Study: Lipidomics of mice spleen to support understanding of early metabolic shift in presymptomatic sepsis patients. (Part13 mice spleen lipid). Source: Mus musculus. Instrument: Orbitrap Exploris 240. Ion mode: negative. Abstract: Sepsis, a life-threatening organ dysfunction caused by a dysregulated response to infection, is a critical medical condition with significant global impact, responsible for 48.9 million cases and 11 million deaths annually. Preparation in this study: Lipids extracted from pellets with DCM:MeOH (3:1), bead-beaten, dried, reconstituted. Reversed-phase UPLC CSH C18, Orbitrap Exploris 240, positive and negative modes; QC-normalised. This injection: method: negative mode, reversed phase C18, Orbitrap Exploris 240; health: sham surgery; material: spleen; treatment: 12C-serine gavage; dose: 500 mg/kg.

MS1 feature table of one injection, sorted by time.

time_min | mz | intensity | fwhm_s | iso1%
2.00 | 684.006 | 3.1e5 | 10 | -
2.00 | 709.019 | 2.8e5 | 8 | -
2.00 | 315.058 | 2.8e5 | 4 | -
2.00 | 619.057 | 2.7e5 | 5 | -
2.00 | 227.022 | 2.7e5 | 4 | -
2.00 | 669.034 | 2.5e5 | 10 | -
2.00 | 706.008 | 2.2e5 | 5 | -
2.00 | 753.067 | 2.2e5 | 5 | -
2.01 | 663.995 | 2.1e6 | 10 | 41
2.01 | 561.131 | 1.8e6 | 6 | 59
2.01 | 480.309 | 1.7e6 | 5 | 21
2.01 | 298.046 | 1.5e6 | 5 | -
2.01 | 203.087 | 1.4e6 | 6 | -
2.01 | 285.065 | 9.4e5 | 4 | -
2.01 | 359.083 | 8.0e5 | 4 | -
2.01 | 635.059 | 6.9e5 | 5 | 61
2.01 | 699.971 | 6.0e5 | 5 | -
2.01 | 695.109 | 5.9e5 | 10 | -
2.01 | 1122.192 | 5.5e5 | 7 | 103
2.01 | 447.063 | 4.8e5 | 7 | -
2.01 | 615.119 | 4.8e5 | 6 | 55
2.01 | 243.053 | 4.7e5 | 4 | -
2.01 | 606.140 | 4.4e5 | 5 | -
2.01 | 317.072 | 4.4e5 | 3 | -
2.01 | 698.974 | 4.3e5 | 10 | -
2.01 | 227.494 | 2.4e5 | 3 | -
2.03 | 664.060 | 8.5e5 | 7 | 66
2.03 | 560.135 | 6.7e5 | 5 | -
2.03 | 678.026 | 5.9e5 | 6 | -
2.03 | 730.039 | 5.4e5 | 8 | -
2.03 | 703.084 | 4.8e5 | 8 | 43
2.03 | 201.071 | 4.2e5 | 5 | -
2.03 | 1185.168 | 3.7e5 | 5 | -
2.03 | 431.032 | 3.6e5 | 5 | -
2.03 | 738.016 | 2.7e5 | 9 | -
2.03 | 695.022 | 2.5e5 | 6 | -
2.03 | 1184.171 | 2.3e5 | 8 | -
2.04 | 678.062 | 2.5e5 | 10 | -
2.05 | 701.086 | 9.6e5 | 8 | -
2.05 | 668.032 | 4.2e5 | 10 | -
2.05 | 873.397 | 2.7e5 | 3 | -
2.05 | 693.134 | 2.2e5 | 7 | -
2.06 | 722.008 | 6.5e5 | 10 | 46
2.06 | 889.368 | 5.4e5 | 4 | -
2.06 | 890.371 | 5.1e5 | 3 | -
2.07 | 649.089 | 4.7e5 | 5 | 62
2.07 | 623.109 | 4.5e5 | 8 | 57
2.07 | 727.105 | 4.3e5 | 4 | -
2.08 | 720.010 | 9.5e5 | 10 | -
2.08 | 702.000 | 5.0e5 | 5 | 56
2.08 | 658.004 | 3.9e5 | 10 | -
2.08 | 712.028 | 3.3e5 | 5 | 64
2.08 | 686.074 | 2.5e5 | 3 | -
2.09 | 683.078 | 6.2e5 | 5 | 69
2.09 | 683.004 | 4.7e5 | 10 | -
2.11 | 577.084 | 1.2e6 | 3 | 51
2.11 | 596.009 | 6.3e5 | 3 | 39
2.11 | 637.052 | 5.5e5 | 5 | 45
2.11 | 585.981 | 3.2e5 | 3 | -
2.11 | 219.845 | 2.5e5 | 4 | -
2.12 | 210.950 | 5.9e5 | 5 | -
2.12 | 606.038 | 2.8e5 | 3 | 42
2.13 | 490.111 | 2.0e6 | 3 | 25
2.13 | 494.105 | 5.3e5 | 2 | -
2.13 | 497.092 | 3.3e5 | 5 | 38
2.13 | 493.242 | 2.8e5 | 5 | -
2.13 | 526.060 | 2.5e5 | 4 | 32
2.13 | 477.140 | 2.2e5 | 2 | -
2.14 | 671.099 | 2.2e6 | 3 | 60
2.14 | 456.131 | 1.9e6 | 3 | 25
2.14 | 523.061 | 1.9e6 | 5 | 47
2.14 | 873.398 | 3.0e5 | 5 | 70
2.16 | 373.045 | 8.6e5 | 7 | -
2.16 | 357.014 | 4.1e5 | 7 | -
2.16 | 505.051 | 3.7e5 | 4 | 47
2.16 | 429.266 | 2.4e5 | 7 | -
2.16 | 225.008 | 2.3e5 | 7 | -
2.17 | 311.169 | 1.3e6 | 5 | 23
2.17 | 421.226 | 9.5e5 | 5 | 25
2.17 | 339.200 | 7.3e5 | 5 | 20
2.17 | 474.192 | 5.2e5 | 5 | -
2.17 | 265.148 | 5.1e5 | 4 | -
2.17 | 242.944 | 4.3e5 | 21 | -
2.17 | 277.184 | 4.2e5 | 4 | -
2.17 | 495.221 | 4.0e5 | 6 | -
2.17 | 604.150 | 3.6e5 | 6 | 26
2.17 | 787.427 | 3.3e5 | 4 | -
2.17 | 365.246 | 2.9e5 | 3 | 20
2.17 | 683.505 | 2.9e5 | 4 | 37
2.17 | 293.179 | 2.5e5 | 6 | -
2.17 | 786.427 | 2.2e5 | 3 | -
2.17 | 570.846 | 2.2e5 | 17 | -
2.18 | 304.914 | 1.4e6 | 41 | -
2.18 | 325.184 | 1.3e6 | 5 | 19
2.18 | 297.153 | 6.5e5 | 5 | 18
2.18 | 752.510 | 5.0e5 | 4 | 48
2.18 | 735.520 | 3.8e5 | 3 | 34
2.18 | 291.200 | 2.8e5 | 4 | -
2.18 | 248.900 | 2.3e5 | 6 | -
2.18 | 785.426 | 2.1e5 | 3 | -
2.19 | 429.195 | 3.9e5 | 4 | 28
2.19 | 672.137 | 3.0e5 | 5 | 27
2.19 | 731.066 | 2.6e5 | 5 | -
2.19 | 583.116 | 2.1e5 | 6 | -
2.20 | 446.242 | 1.1e6 | 5 | 16
2.20 | 417.244 | 7.0e5 | 5 | -
2.20 | 464.163 | 6.8e5 | 7 | 31
2.20 | 431.033 | 6.1e5 | 9 | 35
2.20 | 221.025 | 3.6e5 | 12 | -
2.20 | 804.399 | 3.2e5 | 5 | -
2.20 | 801.400 | 2.8e5 | 5 | -
2.20 | 805.395 | 2.7e5 | 6 | -
2.20 | 374.045 | 2.6e5 | 7 | -
2.20 | 513.226 | 2.2e5 | 6 | -
2.21 | 803.396 | 3.2e5 | 6 | -
2.22 | 449.043 | 5.5e5 | 4 | 26
2.22 | 859.345 | 5.4e5 | 3 | 78
2.22 | 458.128 | 3.3e5 | 4 | -
2.22 | 303.233 | 2.7e5 | 4 | -
2.23 | 490.111 | 2.1e6 | 4 | 21
2.23 | 1043.171 | 1.5e6 | 3 | 95
2.23 | 717.105 | 9.0e5 | 4 | 65
2.23 | 300.026 | 8.7e5 | 4 | -
2.23 | 953.123 | 8.4e5 | 3 | 85
2.23 | 203.087 | 7.4e5 | 4 | -
2.23 | 494.105 | 6.6e5 | 3 | -
2.23 | 301.023 | 6.1e5 | 4 | 22
2.23 | 203.074 | 3.5e5 | 4 | -
2.23 | 1026.163 | 2.7e5 | 3 | -
2.23 | 513.117 | 2.6e5 | 3 | -
2.23 | 461.079 | 2.2e5 | 3 | -
2.24 | 584.078 | 1.7e6 | 3 | 44
2.24 | 666.005 | 9.6e5 | 4 | 47
2.24 | 561.055 | 8.3e5 | 3 | 32
2.24 | 680.058 | 6.1e5 | 5 | 54
2.24 | 655.063 | 5.5e5 | 5 | 60
2.24 | 1195.187 | 3.2e5 | 3 | -
2.24 | 497.093 | 2.6e5 | 5 | -
2.24 | 1194.189 | 2.6e5 | 3 | -
2.25 | 655.976 | 1.9e6 | 3 | 48
2.25 | 645.948 | 8.8e5 | 3 | 57
2.25 | 591.118 | 7.6e5 | 3 | 39
2.25 | 711.072 | 4.4e5 | 5 | 34
2.25 | 649.943 | 3.0e5 | 3 | 49
2.25 | 610.042 | 2.9e5 | 2 | -
2.25 | 609.056 | 2.4e5 | 3 | -
2.26 | 785.092 | 2.2e6 | 4 | 64
2.26 | 707.076 | 1.5e6 | 4 | 57
2.26 | 734.095 | 1.3e6 | 4 | 63
2.26 | 670.029 | 9.1e5 | 5 | 52
2.26 | 816.022 | 6.6e5 | 4 | 75
2.26 | 221.842 | 2.9e5 | 4 | -
2.28 | 805.993 | 1.6e6 | 4 | 64
2.28 | 256.955 | 5.0e5 | 6 | -
2.28 | 538.115 | 2.9e5 | 5 | -
2.29 | 672.005 | 2.1e6 | 3 | 52
2.29 | 682.034 | 8.3e5 | 4 | -
2.29 | 683.056 | 7.3e5 | 3 | 40
2.29 | 210.950 | 6.4e5 | 7 | -
2.29 | 795.964 | 6.2e5 | 4 | 66
2.29 | 573.090 | 6.1e5 | 4 | 50
2.29 | 660.001 | 5.4e5 | 5 | 63
2.29 | 681.095 | 3.7e5 | 4 | 61
2.29 | 219.845 | 3.6e5 | 5 | -
2.29 | 600.109 | 3.5e5 | 4 | 57
2.29 | 700.021 | 3.1e5 | 4 | 64
2.29 | 693.949 | 2.5e5 | 3 | 51
2.29 | 691.952 | 2.4e5 | 3 | -
2.29 | 701.982 | 2.2e5 | 2 | -
2.30 | 661.977 | 1.2e6 | 3 | 42
2.30 | 665.972 | 4.5e5 | 3 | 39
2.32 | 537.114 | 7.6e5 | 5 | -
2.33 | 583.986 | 7.7e5 | 6 | -
2.33 | 645.072 | 7.0e5 | 2 | -
2.34 | 501.087 | 2.1e6 | 6 | 31
2.34 | 524.111 | 1.9e6 | 7 | 44
2.34 | 549.089 | 1.9e6 | 5 | 38
2.34 | 608.987 | 1.3e6 | 5 | 44
2.34 | 600.005 | 1.1e6 | 8 | -
2.35 | 371.065 | 2.1e6 | 3 | -
2.35 | 607.038 | 1.5e6 | 7 | 45
2.35 | 947.196 | 1.4e6 | 5 | 58
2.35 | 551.148 | 1.1e6 | 6 | 41
2.35 | 1015.125 | 8.6e5 | 7 | -
2.35 | 627.067 | 7.3e5 | 6 | -
2.35 | 227.494 | 6.0e5 | 4 | -
2.35 | 607.008 | 4.5e5 | 7 | -
2.36 | 203.074 | 1.5e6 | 5 | -
2.36 | 533.118 | 1.2e6 | 6 | 52
2.36 | 1012.127 | 1.0e6 | 6 | 93
2.36 | 544.039 | 8.7e5 | 5 | -
2.36 | 545.038 | 6.5e5 | 5 | -
2.36 | 584.987 | 4.5e5 | 6 | -
2.36 | 372.901 | 3.9e5 | 8 | -
2.37 | 811.320 | 1.1e6 | 3 | -
2.37 | 201.071 | 9.2e5 | 5 | -
2.37 | 635.000 | 6.5e5 | 5 | -
2.38 | 599.008 | 2.1e6 | 8 | -
2.38 | 446.085 | 4.8e5 | 9 | -
2.39 | 1014.125 | 8.5e5 | 7 | -
2.39 | 1016.124 | 4.3e5 | 3 | -
2.41 | 568.089 | 1.2e6 | 4 | 42
2.41 | 1022.155 | 1.0e6 | 4 | 95
2.41 | 806.993 | 7.0e5 | 5 | -
2.41 | 993.202 | 3.6e5 | 3 | -
2.41 | 523.080 | 3.4e5 | 2 | -
2.41 | 240.059 | 2.5e5 | 3 | -
2.42 | 785.092 | 1.5e6 | 3 | 53
2.42 | 797.961 | 1.4e6 | 4 | 63
2.42 | 707.076 | 1.2e6 | 4 | -
2.42 | 445.084 | 1.0e6 | 9 | -
2.42 | 708.076 | 9.1e5 | 3 | -
2.42 | 805.993 | 8.2e5 | 5 | -
2.42 | 734.095 | 5.8e5 | 3 | -
2.42 | 807.991 | 5.8e5 | 5 | -
2.42 | 735.096 | 4.4e5 | 3 | -
2.42 | 731.066 | 3.1e5 | 3 | -
2.42 | 683.056 | 2.8e5 | 4 | -
2.43 | 787.064 | 2.0e6 | 5 | 62
2.43 | 795.964 | 1.1e6 | 5 | 75
2.43 | 709.074 | 1.1e6 | 3 | 42
2.43 | 373.045 | 5.6e5 | 7 | -
2.43 | 447.082 | 3.2e5 | 3 | -
2.43 | 1068.161 | 3.0e5 | 2 | -
2.43 | 656.067 | 3.0e5 | 3 | -
2.43 | 691.996 | 2.9e5 | 3 | -
2.43 | 1059.135 | 2.9e5 | 3 | -
2.43 | 571.111 | 2.7e5 | 3 | -
2.43 | 1058.132 | 2.6e5 | 3 | -
2.43 | 374.045 | 2.4e5 | 3 | -
2.44 | 631.986 | 2.3e6 | 5 | 47
2.44 | 642.015 | 1.8e6 | 5 | 43
2.44 | 595.095 | 1.6e6 | 5 | 39
2.44 | 623.955 | 1.0e6 | 7 | 47
2.44 | 635.980 | 7.2e5 | 3 | 38
2.44 | 621.957 | 6.7e5 | 5 | 57
2.44 | 652.045 | 6.7e5 | 4 | -
2.44 | 637.143 | 2.7e5 | 3 | -
2.45 | 670.028 | 1.4e6 | 6 | 62
2.45 | 659.999 | 1.0e6 | 5 | 55
2.45 | 680.057 | 6.8e5 | 5 | 52
2.46 | 663.995 | 4.1e5 | 8 | 50
2.50 | 547.092 | 1.1e6 | 5 | 37
2.50 | 566.017 | 3.7e5 | 5 | 40
2.50 | 555.988 | 3.0e5 | 5 | 35
2.52 | 221.025 | 2.5e5 | 27 | -
2.52 | 215.868 | 2.2e5 | 25 | -
2.53 | 206.973 | 2.1e6 | 27 | -
2.54 | 256.955 | 6.0e5 | 27 | -
2.55 | 711.072 | 4.9e5 | 12 | 53
2.55 | 729.995 | 3.8e5 | 9 | 56
2.55 | 700.021 | 3.8e5 | 5 | 51
2.55 | 681.096 | 3.6e5 | 5 | 69
2.55 | 710.050 | 2.3e5 | 5 | -
2.55 | 719.966 | 2.2e5 | 8 | 55
2.59 | 607.059 | 1.7e6 | 5 | 44
2.60 | 210.950 | 6.9e5 | 27 | -
2.60 | 625.983 | 5.8e5 | 5 | 44
2.60 | 615.955 | 5.8e5 | 5 | 43
2.63 | 547.092 | 4.1e5 | 6 | 42
2.63 | 493.242 | 2.5e5 | 26 | 29
2.67 | 785.093 | 3.5e5 | 5 | 64
2.67 | 341.049 | 2.5e5 | 25 | -
2.68 | 671.099 | 1.2e6 | 4 | 70
2.68 | 219.845 | 5.6e5 | 25 | -
2.68 | 787.063 | 3.5e5 | 4 | 73
2.68 | 409.311 | 3.3e5 | 4 | 31
2.68 | 805.993 | 3.0e5 | 4 | 51
2.68 | 797.961 | 2.7e5 | 4 | 58
2.68 | 833.073 | 2.7e5 | 4 | 59
2.68 | 795.964 | 2.3e5 | 5 | 62
2.69 | 465.304 | 8.8e5 | 5 | 29
2.70 | 207.837 | 3.3e5 | 25 | -
2.71 | 221.842 | 3.9e5 | 25 | -
2.73 | 205.840 | 3.1e5 | 25 | -
2.77 | 757.073 | 2.5e5 | 4 | 56
2.78 | 547.092 | 3.6e5 | 4 | 41
2.79 | 663.995 | 3.5e5 | 6 | 36
2.80 | 670.028 | 1.8e6 | 5 | 54
2.80 | 660.000 | 9.0e5 | 5 | -
2.80 | 680.057 | 7.2e5 | 5 | 52
2.80 | 662.997 | 4.0e5 | 6 | -
2.83 | 299.002 | 2.1e5 | 25 | -
2.88 | 738.014 | 2.0e6 | 10 | -
2.88 | 748.043 | 1.1e6 | 10 | -
2.88 | 771.992 | 7.8e5 | 8 | -
2.88 | 769.995 | 6.9e5 | 9 | 55
2.89 | 1308.202 | 1.8e6 | 8 | -
2.89 | 794.030 | 6.5e5 | 10 | 63
2.90 | 776.105 | 5.7e5 | 8 | 66
2.90 | 699.049 | 5.3e5 | 6 | -
2.90 | 739.081 | 3.9e5 | 6 | -
2.90 | 767.153 | 3.2e5 | 10 | -
2.91 | 1277.222 | 1.1e6 | 8 | 57
2.91 | 203.074 | 8.6e5 | 6 | -
2.91 | 709.078 | 7.7e5 | 7 | -
2.91 | 753.043 | 6.4e5 | 6 | 58
2.91 | 201.071 | 6.0e5 | 6 | -
2.91 | 285.065 | 5.1e5 | 6 | -
2.91 | 774.990 | 2.6e5 | 8 | -
2.92 | 203.087 | 2.3e6 | 5 | -
2.92 | 1312.199 | 1.7e6 | 8 | 76
2.92 | 433.102 | 1.4e6 | 5 | 42
2.92 | 680.159 | 1.1e6 | 5 | -
2.92 | 359.083 | 9.9e5 | 5 | -
2.92 | 315.057 | 6.7e5 | 6 | -
2.92 | 634.153 | 4.9e5 | 5 | -
2.92 | 227.494 | 3.4e5 | 5 | -
2.92 | 805.059 | 2.9e5 | 9 | -
2.92 | 733.022 | 2.4e5 | 6 | -
2.94 | 635.150 | 1.6e6 | 6 | 64
2.94 | 317.072 | 1.6e6 | 5 | -
2.94 | 757.029 | 4.7e5 | 9 | -
2.94 | 793.110 | 4.6e5 | 8 | -
2.94 | 697.127 | 3.8e5 | 9 | -
2.94 | 750.043 | 3.8e5 | 8 | -
2.94 | 751.043 | 3.5e5 | 8 | -
2.94 | 731.067 | 3.4e5 | 8 | -
2.94 | 700.050 | 3.2e5 | 7 | -
2.94 | 723.108 | 2.9e5 | 5 | -
2.94 | 339.075 | 2.8e5 | 5 | -
2.95 | 775.104 | 8.5e5 | 9 | -
2.95 | 773.991 | 7.6e5 | 8 | -
2.95 | 581.140 | 7.3e5 | 5 | -
2.95 | 738.080 | 6.3e5 | 7 | -
2.95 | 755.041 | 5.6e5 | 6 | -
2.95 | 689.138 | 5.6e5 | 6 | 60
2.95 | 521.083 | 5.5e5 | 7 | -
2.95 | 710.078 | 5.2e5 | 5 | -
2.95 | 772.992 | 5.0e5 | 8 | -
2.95 | 740.081 | 3.7e5 | 5 | -
2.95 | 741.134 | 3.5e5 | 8 | -
2.95 | 570.846 | 3.2e5 | 8 | -
2.95 | 716.156 | 2.7e5 | 7 | -
2.96 | 699.124 | 4.8e5 | 9 | 56
2.96 | 771.037 | 3.2e5 | 3 | -
2.97 | 1276.223 | 2.1e6 | 8 | -
2.97 | 749.044 | 7.9e5 | 10 | -
2.97 | 796.028 | 4.8e5 | 5 | 65
2.97 | 758.025 | 3.5e5 | 9 | -
2.97 | 752.043 | 3.3e5 | 9 | -
2.98 | 655.068 | 1.4e6 | 5 | 65
2.98 | 739.014 | 9.5e5 | 10 | 51
2.98 | 732.023 | 3.7e5 | 4 | -
2.98 | 783.040 | 3.4e5 | 5 | -
2.98 | 770.130 | 3.2e5 | 8 | -
2.99 | 795.030 | 3.7e5 | 5 | -
3.00 | 991.419 | 5.8e5 | 3 | 67
3.00 | 804.058 | 3.6e5 | 10 | -
3.01 | 712.072 | 3.6e5 | 5 | -
3.01 | 731.990 | 2.4e5 | 7 | 45
3.01 | 859.110 | 2.4e5 | 5 | 76
3.02 | 505.051 | 1.3e6 | 5 | 43
3.02 | 631.078 | 7.6e5 | 5 | 59
3.02 | 518.142 | 6.2e5 | 3 | -
3.02 | 520.139 | 5.9e5 | 4 | 29
3.02 | 935.357 | 5.0e5 | 5 | 75
3.02 | 473.270 | 4.5e5 | 3 | -
3.02 | 502.223 | 3.3e5 | 4 | -
3.02 | 658.099 | 2.3e5 | 4 | 67
3.03 | 482.166 | 2.0e6 | 3 | 27
3.03 | 791.123 | 7.3e5 | 4 | 81
3.03 | 954.281 | 5.4e5 | 5 | 65
3.03 | 492.194 | 5.1e5 | 4 | 28
3.03 | 505.172 | 2.6e5 | 3 | -
3.03 | 375.042 | 2.5e5 | 4 | 28
3.04 | 299.027 | 6.6e5 | 5 | 23
3.04 | 644.105 | 4.3e5 | 3 | -
3.04 | 355.158 | 3.8e5 | 3 | 21
3.04 | 374.045 | 3.8e5 | 5 | -
3.04 | 431.033 | 3.1e5 | 5 | 38
3.05 | 641.107 | 2.1e6 | 4 | -
3.05 | 416.074 | 6.3e5 | 5 | 24
3.05 | 384.161 | 2.7e5 | 5 | 28
3.09 | 1310.201 | 2.9e5 | 3 | 97
3.09 | 219.845 | 2.5e5 | 6 | -
3.09 | 757.027 | 2.4e5 | 3 | 64
3.09 | 719.966 | 2.1e5 | 3 | -
3.10 | 651.102 | 8.2e5 | 3 | 55
3.10 | 711.068 | 5.7e5 | 9 | -
3.10 | 210.950 | 4.3e5 | 9 | -
3.10 | 670.028 | 4.1e5 | 3 | 48
3.10 | 256.955 | 3.7e5 | 7 | -
3.10 | 785.091 | 3.4e5 | 4 | -
3.10 | 729.995 | 3.2e5 | 8 | -
3.10 | 713.067 | 2.8e5 | 7 | 37
3.11 | 518.143 | 1.7e6 | 2 | 26
3.11 | 709.096 | 5.4e5 | 3 | -
3.11 | 571.111 | 4.8e5 | 5 | 49
3.11 | 522.136 | 4.8e5 | 2 | -
3.11 | 859.111 | 4.3e5 | 3 | -
3.11 | 781.094 | 3.2e5 | 2 | 64
3.11 | 493.242 | 2.7e5 | 5 | 40
3.12 | 482.166 | 2.0e6 | 3 | 27
3.12 | 224.027 | 6.5e5 | 8 | -
3.12 | 701.074 | 3.4e5 | 4 | 66
3.12 | 299.043 | 2.9e5 | 4 | -
3.12 | 523.061 | 2.3e5 | 3 | -
3.12 | 507.050 | 2.1e5 | 7 | -
3.13 | 297.047 | 2.0e6 | 7 | -
